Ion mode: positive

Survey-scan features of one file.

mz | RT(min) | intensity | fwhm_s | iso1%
179.084 | 5.61 | 6.1e0 | 8 | -
182.975 | 5.63 | 3.1e1 | 10 | -
457.232 | 5.63 | 2.1e1 | 6 | -
102.514 | 5.63 | 1.2e1 | 32 | -
211.441 | 5.66 | 7.1e0 | 9 | -
102.958 | 5.66 | 5.1e0 | 7 | -
100.439 | 5.68 | 5.1e0 | 8 | -
297.106 | 5.70 | 1.8e1 | 8 | -
109.975 | 5.70 | 1.5e1 | 18 | -
147.952 | 5.70 | 1.3e1 | 5 | -
158.015 | 5.71 | 1.5e1 | 11 | -
391.307 | 5.71 | 1.1e1 | 9 | -
135.979 | 5.73 | 2.1e1 | 12 | -
236.180 | 5.73 | 8.8e0 | 7 | -
156.999 | 5.76 | 5.8e0 | 9 | -
445.060 | 5.78 | 1.6e1 | 5 | -
697.146 | 5.80 | 2.6e1 | 3 | -
153.966 | 5.80 | 1.5e1 | 14 | -
209.169 | 5.80 | 1.5e1 | 5 | -
313.921 | 5.80 | 1.0e1 | 12 | -
177.069 | 5.80 | 7.1e0 | 12 | -
187.936 | 5.83 | 2.6e1 | 9 | -
185.995 | 5.83 | 1.2e1 | 6 | -
140.959 | 5.85 | 3.4e1 | 6 | -
179.006 | 5.85 | 1.7e1 | 10 | -
111.528 | 5.85 | 6.1e0 | 8 | -
135.979 | 5.87 | 2.4e1 | 13 | -
128.040 | 5.88 | 8.1e0 | 14 | -
126.975 | 5.90 | 1.8e1 | 9 | -
116.976 | 5.90 | 1.4e1 | 8 | -
236.953 | 5.90 | 7.1e0 | 5 | -
443.089 | 5.90 | 5.1e0 | 8 | -
146.966 | 5.90 | 5.1e0 | 23 | -
143.001 | 5.92 | 1.9e1 | 9 | -
112.964 | 5.92 | 1.4e1 | 13 | -
181.940 | 5.92 | 1.2e1 | 8 | -
183.938 | 5.92 | 1.1e1 | 9 | -
236.185 | 5.92 | 8.1e0 | 10 | -
150.004 | 5.92 | 4.1e0 | 6 | -
189.943 | 5.93 | 1.2e1 | 8 | -
128.961 | 5.95 | 2.0e1 | 26 | -
391.312 | 5.95 | 1.2e1 | 13 | -
267.918 | 5.95 | 1.2e1 | 10 | -
158.011 | 5.95 | 1.0e1 | 23 | -
186.003 | 5.95 | 1.0e1 | 7 | -
161.980 | 5.95 | 6.1e0 | 10 | -
102.514 | 5.97 | 1.4e1 | 13 | -
304.884 | 5.97 | 1.1e1 | 11 | -
236.959 | 5.97 | 7.1e0 | 7 | -
109.520 | 5.97 | 6.1e0 | 14 | -
707.275 | 5.97 | 4.1e0 | 9 | -
125.974 | 5.99 | 2.9e1 | 43 | -
154.974 | 5.99 | 2.2e1 | 15 | -
187.940 | 6.04 | 2.2e1 | 11 | -
297.102 | 6.04 | 2.0e1 | 13 | -
179.003 | 6.04 | 1.7e1 | 13 | -
185.935 | 6.04 | 1.4e1 | 12 | -
100.971 | 6.05 | 1.3e1 | 6 | -
447.111 | 6.07 | 2.9e1 | 5 | -
449.110 | 6.07 | 2.1e1 | 5 | -
298.104 | 6.07 | 7.1e0 | 7 | -
1143.083 | 6.07 | 6.1e0 | 5 | -
147.952 | 6.09 | 1.5e1 | 6 | -
155.980 | 6.09 | 7.1e0 | 12 | -
233.988 | 6.09 | 7.1e0 | 8 | -
145.060 | 6.10 | 1.3e1 | 10 | -
153.143 | 6.10 | 7.1e0 | 9 | -
182.973 | 6.12 | 2.7e1 | 28 | -
112.965 | 6.12 | 1.6e1 | 27 | -
187.935 | 6.12 | 1.5e1 | 6 | -
130.975 | 6.12 | 1.5e1 | 10 | -
171.153 | 6.12 | 6.1e0 | 11 | -
281.067 | 6.14 | 1.0e1 | 12 | -
118.973 | 6.16 | 9.1e0 | 7 | -
266.904 | 6.16 | 8.1e0 | 7 | -
174.970 | 6.16 | 6.1e0 | 4 | -
313.921 | 6.17 | 1.0e1 | 10 | -
109.977 | 6.19 | 1.7e1 | 22 | -
153.972 | 6.19 | 1.7e1 | 23 | -
149.945 | 6.19 | 1.5e1 | 28 | -
607.189 | 6.19 | 5.1e0 | 7 | -
108.522 | 6.21 | 9.1e0 | 9 | -
545.245 | 6.21 | 9.1e0 | 5 | -
142.996 | 6.22 | 2.1e1 | 10 | -
111.982 | 6.22 | 7.1e0 | 8 | -
100.378 | 6.22 | 6.1e0 | 10 | -
302.880 | 6.24 | 1.3e1 | 10 | -
133.938 | 6.24 | 5.3e0 | 9 | -
112.025 | 6.26 | 3.2e1 | 5 | -
304.877 | 6.26 | 1.1e1 | 9 | -
128.038 | 6.26 | 7.1e0 | 8 | -
100.967 | 6.27 | 1.9e1 | 16 | -
159.973 | 6.27 | 1.0e1 | 11 | -
224.010 | 6.29 | 9.5e0 | 6 | -
103.969 | 6.29 | 8.1e0 | 7 | -
297.102 | 6.31 | 2.1e1 | 13 | -
124.966 | 6.31 | 1.3e1 | 43 | -
179.081 | 6.31 | 8.1e0 | 5 | -
221.102 | 6.31 | 8.1e0 | 5 | -
245.904 | 6.31 | 5.1e0 | 13 | -
160.968 | 6.31 | 4.1e0 | 6 | -
114.977 | 6.33 | 1.9e1 | 18 | -
181.932 | 6.33 | 1.0e1 | 7 | -
189.939 | 6.33 | 9.1e0 | 9 | -
145.060 | 6.33 | 4.1e0 | 8 | -
100.421 | 6.33 | 3.0e0 | 11 | -
579.182 | 6.34 | 6.1e0 | 9 | -
392.950 | 6.34 | 3.0e0 | 9 | -
108.523 | 6.36 | 1.1e1 | 16 | -
244.902 | 6.36 | 6.1e0 | 8 | -
298.880 | 6.39 | 1.1e1 | 11 | -
155.012 | 6.41 | 8.8e0 | 8 | -
257.880 | 6.41 | 8.1e0 | 12 | -
154.977 | 6.43 | 2.8e1 | 72 | -
105.076 | 6.43 | 5.1e0 | 10 | -
157.002 | 6.44 | 1.1e1 | 12 | -
108.970 | 6.46 | 2.4e1 | 9 | -
102.973 | 6.46 | 8.1e0 | 9 | -
159.982 | 6.46 | 6.1e0 | 7 | -
127.976 | 6.46 | 6.1e0 | 13 | -
179.077 | 6.46 | 5.0e0 | 9 | -
146.070 | 6.48 | 1.7e1 | 8 | -
124.970 | 6.48 | 1.3e1 | 12 | -
144.969 | 6.48 | 8.1e0 | 20 | -
176.979 | 6.48 | 6.3e0 | 9 | -
128.959 | 6.50 | 1.9e1 | 8 | -
100.963 | 6.50 | 1.6e1 | 8 | -
126.974 | 6.50 | 1.1e1 | 9 | -
153.136 | 6.50 | 1.0e1 | 16 | -
189.935 | 6.50 | 1.0e1 | 8 | -
100.451 | 6.50 | 5.1e0 | 7 | -
146.964 | 6.51 | 7.0e0 | 6 | -
433.135 | 6.51 | 6.1e0 | 9 | -
128.962 | 6.53 | 1.9e1 | 40 | -
211.448 | 6.53 | 8.1e0 | 7 | -
102.017 | 6.53 | 7.1e0 | 31 | -
224.000 | 6.53 | 6.1e0 | 9 | -
102.095 | 6.53 | 5.1e0 | 9 | -
119.966 | 6.55 | 1.9e1 | 14 | -
181.938 | 6.55 | 1.5e1 | 12 | -
184.938 | 6.56 | 2.1e1 | 10 | -
256.866 | 6.56 | 8.1e0 | 9 | -
202.142 | 6.56 | 4.1e0 | 8 | -
200.182 | 6.58 | 1.9e1 | 8 | -
112.968 | 6.58 | 1.8e1 | 5 | -
109.519 | 6.61 | 1.1e1 | 8 | -
126.979 | 6.63 | 1.0e1 | 11 | -
250.879 | 6.63 | 9.1e0 | 6 | -
116.981 | 6.65 | 1.5e1 | 16 | -
144.972 | 6.65 | 9.0e0 | 5 | -
153.974 | 6.67 | 1.7e1 | 11 | -
171.162 | 6.67 | 9.1e0 | 6 | -
155.981 | 6.67 | 8.9e0 | 17 | -
130.975 | 6.68 | 2.9e1 | 17 | -
185.935 | 6.68 | 2.2e1 | 13 | -
153.140 | 6.68 | 1.3e1 | 7 | -
146.969 | 6.68 | 1.0e1 | 8 | -
155.013 | 6.68 | 8.1e0 | 13 | -
308.114 | 6.68 | 6.9e0 | 10 | -
179.001 | 6.70 | 2.1e1 | 33 | -
543.261 | 6.70 | 4.1e0 | 7 | -
112.024 | 6.72 | 2.9e1 | 8 | -
111.528 | 6.72 | 1.1e1 | 6 | -
183.939 | 6.73 | 1.4e1 | 12 | -
410.816 | 6.73 | 6.1e0 | 6 | -
125.973 | 6.75 | 3.3e1 | 31 | -
447.804 | 6.77 | 6.1e0 | 9 | -
114.972 | 6.78 | 2.3e1 | 18 | -
184.940 | 6.78 | 1.8e1 | 27 | -
243.899 | 6.78 | 1.4e1 | 11 | -
306.903 | 6.78 | 9.1e0 | 10 | -
231.067 | 6.78 | 5.1e0 | 9 | -
116.975 | 6.80 | 1.3e1 | 16 | -
300.877 | 6.80 | 1.2e1 | 11 | -
110.958 | 6.80 | 7.6e0 | 13 | -
135.981 | 6.82 | 2.3e1 | 12 | -
109.978 | 6.84 | 1.7e1 | 6 | -
119.964 | 6.84 | 1.1e1 | 10 | -
128.040 | 6.84 | 8.1e0 | 12 | -
158.014 | 6.85 | 1.4e1 | 11 | -
122.976 | 6.85 | 3.0e0 | 8 | -
297.102 | 6.87 | 1.8e1 | 13 | -
211.447 | 6.87 | 8.1e0 | 12 | -
304.873 | 6.90 | 9.1e0 | 5 | -
207.083 | 6.92 | 3.2e1 | 8 | -
281.069 | 6.92 | 1.4e1 | 17 | -
179.004 | 6.94 | 2.4e1 | 16 | -
188.989 | 6.94 | 6.7e0 | 9 | -
308.897 | 6.94 | 5.1e0 | 8 | -
243.902 | 6.95 | 1.7e1 | 7 | -
391.300 | 6.95 | 9.1e0 | 6 | -
128.046 | 6.95 | 7.1e0 | 9 | -
187.937 | 6.97 | 2.5e1 | 34 | -
313.923 | 6.99 | 1.1e1 | 10 | -
126.975 | 6.99 | 1.0e1 | 10 | -
146.970 | 6.99 | 9.0e0 | 15 | -
131.982 | 6.99 | 4.1e0 | 12 | -
442.811 | 6.99 | 4.1e0 | 7 | -
108.915 | 7.01 | 8.9e0 | 9 | -
165.995 | 7.01 | 7.1e0 | 15 | -
443.792 | 7.01 | 5.0e0 | 10 | -
406.792 | 7.01 | 4.1e0 | 7 | -
108.972 | 7.02 | 1.9e1 | 18 | -
252.880 | 7.02 | 1.1e1 | 13 | -
161.981 | 7.02 | 6.4e0 | 9 | -
128.959 | 7.04 | 1.5e1 | 9 | -
298.873 | 7.04 | 1.5e1 | 7 | -
100.967 | 7.06 | 2.3e1 | 6 | -
102.018 | 7.06 | 7.1e0 | 5 | -
484.770 | 7.06 | 4.1e0 | 10 | -
297.102 | 7.09 | 1.9e1 | 5 | -
158.010 | 7.09 | 1.4e1 | 9 | -
118.969 | 7.09 | 1.3e1 | 16 | -
111.526 | 7.09 | 1.1e1 | 10 | -
171.164 | 7.09 | 7.1e0 | 10 | -
109.521 | 7.09 | 6.1e0 | 17 | -
100.741 | 7.09 | 4.1e0 | 8 | -
109.976 | 7.11 | 1.6e1 | 36 | -
119.967 | 7.11 | 1.3e1 | 15 | -
133.942 | 7.11 | 9.1e0 | 17 | -
284.926 | 7.12 | 6.1e0 | 6 | -
185.936 | 7.14 | 1.6e1 | 10 | -
101.079 | 7.14 | 4.5e0 | 7 | -
100.395 | 7.14 | 4.1e0 | 7 | -
126.981 | 7.16 | 1.1e1 | 10 | -
262.909 | 7.16 | 8.9e0 | 8 | -
153.137 | 7.16 | 6.5e0 | 6 | -
112.969 | 7.18 | 2.0e1 | 10 | -
100.109 | 7.18 | 3.7e0 | 9 | -
223.081 | 7.19 | 8.7e0 | 10 | -
243.903 | 7.21 | 1.9e1 | 12 | -
223.999 | 7.21 | 9.1e0 | 14 | -
108.523 | 7.23 | 1.4e1 | 7 | -
124.970 | 7.23 | 1.3e1 | 9 | -
102.512 | 7.23 | 1.2e1 | 16 | -
155.015 | 7.24 | 1.2e1 | 10 | -
184.937 | 7.26 | 2.4e1 | 39 | -
185.994 | 7.26 | 1.6e1 | 7 | -
127.975 | 7.26 | 8.1e0 | 9 | -
100.451 | 7.26 | 4.1e0 | 12 | -
181.934 | 7.28 | 1.5e1 | 11 | -
128.958 | 7.33 | 2.4e1 | 7 | -
187.935 | 7.35 | 3.0e1 | 6 | -
267.916 | 7.35 | 1.4e1 | 11 | -
189.940 | 7.35 | 1.1e1 | 16 | -
111.527 | 7.36 | 8.7e0 | 11 | -
110.978 | 7.36 | 8.1e0 | 10 | -
128.963 | 7.38 | 2.4e1 | 23 | -
185.935 | 7.38 | 1.9e1 | 19 | -
153.971 | 7.38 | 1.3e1 | 43 | -
133.944 | 7.38 | 6.1e0 | 7 | -
130.974 | 7.40 | 2.4e1 | 33 | -
106.913 | 7.40 | 4.1e0 | 6 | -
264.250 | 7.41 | 2.1e1 | 8 | -
135.980 | 7.41 | 1.8e1 | 16 | -
244.902 | 7.41 | 8.1e0 | 8 | -
128.041 | 7.41 | 8.1e0 | 16 | -
157.004 | 7.43 | 8.8e0 | 6 | -
142.994 | 7.45 | 2.4e1 | 6 | -
112.965 | 7.45 | 2.1e1 | 40 | -
179.002 | 7.45 | 2.0e1 | 38 | -
153.135 | 7.45 | 1.3e1 | 8 | -
245.898 | 7.45 | 9.9e0 | 24 | -
161.981 | 7.45 | 9.1e0 | 7 | -
202.437 | 7.45 | 7.1e0 | 12 | -
102.960 | 7.45 | 5.1e0 | 10 | -
189.942 | 7.48 | 1.6e1 | 7 | -
281.067 | 7.48 | 1.3e1 | 17 | -
149.031 | 7.48 | 8.5e0 | 15 | -
135.935 | 7.48 | 5.1e0 | 12 | -
112.022 | 7.50 | 2.0e1 | 10 | -
187.938 | 7.52 | 3.1e1 | 27 | -
108.969 | 7.52 | 2.3e1 | 125 | -
110.984 | 7.52 | 1.3e1 | 17 | -
101.104 | 7.52 | 5.6e0 | 9 | -
149.948 | 7.53 | 1.7e1 | 17 | -
124.966 | 7.53 | 1.1e1 | 19 | -
111.526 | 7.53 | 1.1e1 | 8 | -
102.015 | 7.53 | 9.6e0 | 12 | -
161.993 | 7.55 | 5.1e0 | 11 | -
181.936 | 7.57 | 1.6e1 | 19 | -
112.524 | 7.57 | 6.1e0 | 9 | -
298.880 | 7.58 | 1.2e1 | 8 | -
102.515 | 7.60 | 1.7e1 | 9 | -
124.970 | 7.60 | 1.1e1 | 14 | -
143.001 | 7.62 | 2.6e1 | 9 | -
243.899 | 7.62 | 1.8e1 | 20 | -
125.973 | 7.63 | 3.3e1 | 63 | -
102.512 | 7.63 | 1.3e1 | 6 | -
244.906 | 7.63 | 7.4e0 | 6 | -
116.971 | 7.63 | 7.1e0 | 6 | -
102.973 | 7.67 | 4.1e0 | 9 | -
184.936 | 7.70 | 1.7e1 | 10 | -
281.066 | 7.70 | 1.1e1 | 6 | -
224.002 | 7.70 | 1.0e1 | 20 | -
108.521 | 7.70 | 1.0e1 | 5 | -
127.975 | 7.70 | 6.1e0 | 6 | -
298.097 | 7.70 | 5.1e0 | 7 | -
391.308 | 7.72 | 1.2e1 | 5 | -
110.958 | 7.72 | 6.1e0 | 10 | -
128.961 | 7.74 | 2.2e1 | 23 | -
100.964 | 7.74 | 1.9e1 | 39 | -
185.936 | 7.74 | 1.6e1 | 7 | -
145.935 | 7.74 | 1.1e1 | 9 | -
259.913 | 7.75 | 5.1e0 | 13 | -
130.971 | 7.77 | 2.3e1 | 14 | -
101.074 | 7.77 | 9.8e0 | 14 | -
252.877 | 7.77 | 8.1e0 | 16 | -
165.996 | 7.77 | 5.1e0 | 26 | -
114.970 | 7.79 | 2.9e1 | 19 | -
135.978 | 7.79 | 1.9e1 | 18 | -
119.965 | 7.79 | 1.5e1 | 41 | -
102.958 | 7.79 | 4.1e0 | 7 | -
121.969 | 7.79 | 3.0e0 | 8 | -
211.444 | 7.80 | 1.1e1 | 6 | -
159.983 | 7.80 | 9.6e0 | 6 | -
111.526 | 7.82 | 1.9e1 | 8 | -
109.975 | 7.82 | 1.6e1 | 34 | -
189.939 | 7.82 | 1.4e1 | 11 | -
144.968 | 7.82 | 7.1e0 | 6 | -
182.974 | 7.84 | 3.0e1 | 36 | -
291.230 | 7.84 | 2.3e1 | 10 | -
306.910 | 7.86 | 1.1e1 | 9 | -
155.981 | 7.86 | 1.0e1 | 13 | -
296.898 | 7.86 | 9.1e0 | 9 | -
299.103 | 7.86 | 7.1e0 | 4 | -
183.939 | 7.87 | 1.3e1 | 9 | -
187.940 | 7.89 | 3.2e1 | 10 | -
291.903 | 7.89 | 1.2e1 | 6 | -
158.010 | 7.89 | 1.0e1 | 7 | -
101.081 | 7.89 | 8.1e0 | 16 | -
130.976 | 7.91 | 2.7e1 | 13 | -
154.979 | 7.91 | 2.6e1 | 22 | -
185.939 | 7.91 | 1.4e1 | 15 | -
184.939 | 7.91 | 1.3e1 | 7 | -
281.069 | 7.91 | 1.1e1 | 6 | -
103.972 | 7.91 | 9.1e0 | 17 | -
110.981 | 7.91 | 8.5e0 | 8 | -
108.523 | 7.94 | 1.4e1 | 6 | -
116.976 | 7.94 | 1.1e1 | 20 | -
100.360 | 7.97 | 4.1e0 | 9 | -
111.529 | 7.99 | 1.2e1 | 6 | -
266.906 | 7.99 | 6.7e0 | 13 | -
195.922 | 8.01 | 7.1e0 | 7 | -
146.072 | 8.01 | 4.1e0 | 6 | -
100.080 | 8.03 | 7.6e0 | 10 | -
179.994 | 8.03 | 6.1e0 | 4 | -
101.105 | 8.04 | 9.1e0 | 10 | -
128.036 | 8.04 | 6.1e0 | 10 | -
143.002 | 8.06 | 2.2e1 | 15 | -
135.982 | 8.06 | 2.1e1 | 22 | -
119.968 | 8.06 | 1.9e1 | 16 | -
189.942 | 8.06 | 1.6e1 | 33 | -
243.901 | 8.08 | 2.0e1 | 11 | -
403.197 | 8.08 | 8.1e0 | 9 | -
244.900 | 8.08 | 4.1e0 | 6 | -
126.975 | 8.11 | 1.8e1 | 12 | -
181.937 | 8.11 | 1.4e1 | 35 | -
128.961 | 8.13 | 2.1e1 | 28 | -
114.966 | 8.13 | 2.1e1 | 9 | -
141.993 | 8.13 | 1.7e1 | 6 | -
187.938 | 8.14 | 3.3e1 | 18 | -
108.972 | 8.14 | 2.5e1 | 10 | -
108.522 | 8.14 | 1.1e1 | 15 | -
239.908 | 8.14 | 6.1e0 | 10 | -
482.254 | 8.16 | 1.7e1 | 10 | -
110.978 | 8.16 | 1.3e1 | 11 | -
159.979 | 8.16 | 1.1e1 | 9 | -
147.944 | 8.18 | 1.1e1 | 7 | -
118.971 | 8.18 | 7.4e0 | 7 | -
521.151 | 8.20 | 2.0e1 | 11 | -
411.015 | 8.20 | 1.7e1 | 7 | -
335.080 | 8.20 | 1.3e1 | 8 | -
518.141 | 8.20 | 1.1e1 | 12 | -
202.440 | 8.20 | 6.6e0 | 10 | -
109.522 | 8.20 | 5.1e0 | 6 | -
409.011 | 8.21 | 2.9e1 | 10 | -
281.067 | 8.21 | 1.3e1 | 15 | -
183.937 | 8.21 | 1.0e1 | 6 | -
179.081 | 8.21 | 6.1e0 | 17 | -
243.897 | 8.23 | 2.2e1 | 7 | -
391.314 | 8.23 | 1.3e1 | 10 | -
124.966 | 8.23 | 1.1e1 | 11 | -
100.087 | 8.25 | 4.4e0 | 8 | -
110.958 | 8.25 | 3.7e0 | 8 | -
135.979 | 8.26 | 1.6e1 | 18 | -
186.006 | 8.26 | 8.1e0 | 7 | -
211.448 | 8.26 | 7.4e0 | 7 | -
176.971 | 8.26 | 4.2e0 | 9 | -
186.934 | 8.28 | 1.1e1 | 12 | -
142.970 | 8.28 | 9.0e0 | 10 | -
307.105 | 8.28 | 8.1e0 | 9 | -
149.035 | 8.30 | 6.4e0 | 26 | -
212.176 | 8.30 | 6.1e0 | 8 | -
330.145 | 8.31 | 1.6e1 | 10 | -
211.184 | 8.33 | 2.5e1 | 13 | -
143.000 | 8.33 | 2.1e1 | 14 | -
153.133 | 8.33 | 8.1e0 | 9 | -
147.962 | 8.35 | 1.5e1 | 12 | -
332.132 | 8.35 | 9.1e0 | 11 | -
